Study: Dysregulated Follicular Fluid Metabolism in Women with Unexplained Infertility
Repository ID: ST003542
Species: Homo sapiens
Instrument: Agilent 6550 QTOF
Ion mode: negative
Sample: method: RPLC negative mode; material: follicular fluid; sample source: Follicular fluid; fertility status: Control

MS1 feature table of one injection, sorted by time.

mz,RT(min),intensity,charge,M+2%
193.082,5.77,9.8e2,-,-
468.990,5.77,8.8e2,-,-
364.981,5.77,8.6e2,-,-
175.836,5.77,4.0e2,-,-
290.983,5.79,1.3e3,-,-
348.987,5.79,1.3e3,-,-
434.994,5.79,1.2e3,-,-
430.988,5.79,9.4e2,-,-
398.993,5.79,8.7e2,-,-
466.999,5.79,6.4e2,-,-
273.824,5.79,6.3e2,-,-
152.991,5.79,6.1e2,-,-
262.779,5.79,5.3e2,-,-
429.993,5.79,3.9e2,-,-
207.830,5.80,2.2e3,-,-
345.143,5.80,1.4e3,-,-
328.986,5.80,1.1e3,-,-
450.994,5.80,9.4e2,-,-
426.994,5.80,8.9e2,-,-
288.984,5.80,7.5e2,-,-
437.128,5.80,5.5e2,-,-
144.985,5.80,5.1e2,-,-
361.158,5.80,4.5e2,-,-
158.980,5.80,4.4e2,-,-
324.983,5.82,1.7e3,-,-
308.992,5.82,1.2e3,-,-
418.998,5.82,1.1e3,-,-
300.984,5.82,1.0e3,-,-
226.986,5.82,9.0e2,-,-
351.207,5.82,8.2e2,-,-
221.112,5.82,7.7e2,-,-
424.992,5.82,7.3e2,-,-
452.993,5.82,6.8e2,-,-
327.210,5.82,4.6e2,-,-
352.988,5.84,1.3e3,-,-
338.983,5.84,1.3e3,-,-
378.990,5.84,1.1e3,-,-
308.986,5.84,1.1e3,-,-
301.820,5.84,1.0e3,-,-
264.846,5.84,9.8e2,-,-
438.993,5.84,9.3e2,-,-
456.998,5.84,7.5e2,-,-
224.842,5.84,7.1e2,-,-
249.182,5.84,5.7e2,-,-
132.917,5.84,5.4e2,-,-
208.998,5.84,5.0e2,-,-
548.998,5.84,4.0e2,-,-
180.983,5.88,1.6e3,-,-
400.984,5.88,1.2e3,-,-
410.984,5.88,1.0e3,-,-
188.994,5.88,7.4e2,-,-
487.004,5.88,7.0e2,-,-
130.966,5.88,4.5e2,-,-
429.984,5.88,3.8e2,-,-
280.997,5.90,1.2e3,-,-
474.999,5.90,1.1e3,-,-
386.991,5.90,1.1e3,-,-
217.844,5.90,1.0e3,-,-
426.985,5.90,8.3e2,-,-
150.856,5.90,8.0e2,-,-
182.985,5.90,6.9e2,-,-
462.165,5.90,6.0e2,-,-
158.916,5.90,5.2e2,-,-
544.996,5.90,4.3e2,-,-
122.889,5.92,1.7e3,-,-
334.982,5.92,1.4e3,-,-
428.990,5.92,1.1e3,-,-
410.991,5.92,1.1e3,-,-
406.989,5.92,9.9e2,-,-
430.995,5.92,9.6e2,-,-
168.869,5.92,5.2e2,-,-
268.791,5.92,5.0e2,-,-
251.087,5.92,4.4e2,-,-
456.007,5.92,3.5e2,-,-
345.138,5.93,1.3e3,-,-
392.980,5.93,1.3e3,-,-
344.978,5.93,1.3e3,-,-
280.985,5.93,1.2e3,-,-
345.162,5.93,1.1e3,-,-
366.988,5.93,1.0e3,-,-
431.144,5.93,1.0e3,-,-
267.841,5.93,9.5e2,-,-
246.992,5.93,8.9e2,-,-
168.986,5.93,8.2e2,-,-
255.222,5.93,8.1e2,-,-
513.001,5.93,6.1e2,-,-
536.993,5.93,5.7e2,-,-
433.134,5.93,5.5e2,-,-
193.151,5.93,5.5e2,-,-
220.998,5.93,5.5e2,-,-
366.193,5.93,4.5e2,-,-
531.002,5.93,4.4e2,-,-
270.790,5.93,4.2e2,-,-
121.025,5.93,3.9e2,-,-
184.872,5.95,3.7e3,-,-
186.871,5.95,1.8e3,-,-
314.986,5.95,1.2e3,-,-
276.988,5.95,9.9e2,-,-
312.986,5.95,9.7e2,-,-
236.989,5.95,9.5e2,-,-
